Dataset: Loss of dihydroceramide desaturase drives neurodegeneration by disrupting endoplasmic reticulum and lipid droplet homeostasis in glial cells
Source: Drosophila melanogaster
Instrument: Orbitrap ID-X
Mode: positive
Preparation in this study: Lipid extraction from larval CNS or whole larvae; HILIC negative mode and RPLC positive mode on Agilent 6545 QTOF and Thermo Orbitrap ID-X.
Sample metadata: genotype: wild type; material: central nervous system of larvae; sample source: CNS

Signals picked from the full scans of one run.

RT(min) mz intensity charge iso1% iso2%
15.10 774.444 6.8e4 - - -
15.10 815.449 6.7e4 1 47 -
15.10 772.559 5.3e4 1 40 -
15.10 764.591 4.8e4 1 46 -
15.10 1203.201 4.8e4 2 93 -
15.11 660.519 1.6e5 1 42 -
15.11 759.564 1.5e5 - - -
15.11 817.634 5.7e4 - - -
15.12 688.551 9.6e4 1 53 -
15.12 928.420 9.2e4 - - -
15.12 891.474 1.4e5 - - -
15.12 752.462 1.1e5 - - -
15.12 826.458 9.2e4 1 39 -
15.12 821.466 8.7e4 - - -
15.12 803.618 6.5e4 - - -
15.13 815.627 4.0e5 1 52 -
15.13 654.530 2.5e5 1 40 12
15.13 798.459 1.4e5 - - -
15.13 820.441 1.3e5 1 33 -
15.13 682.561 8.5e4 1 53 -
15.13 837.431 8.2e4 - - -
15.13 760.568 6.5e4 - - -
15.13 714.458 5.8e4 - - -
15.13 750.575 5.4e4 - - -
15.13 951.403 4.7e4 1 37 -
15.15 590.464 5.2e4 - - -
15.15 490.462 3.0e5 1 31 6
15.15 843.448 1.5e5 - - -
15.15 1455.024 9.1e4 - - -
15.15 1106.781 7.1e4 1 66 28
15.15 553.895 5.2e4 - - -
15.15 1289.944 5.1e4 1 119 -
15.15 1476.002 5.1e4 1 89 44
15.16 771.573 2.6e5 - - -
15.16 718.582 6.0e4 1 67 -
15.17 1454.020 1.0e5 - - -
15.18 772.576 6.9e4 - - -
15.20 645.476 1.0e5 2 78 -
15.21 327.895 5.7e4 - - -
15.21 396.899 1.1e5 - - -
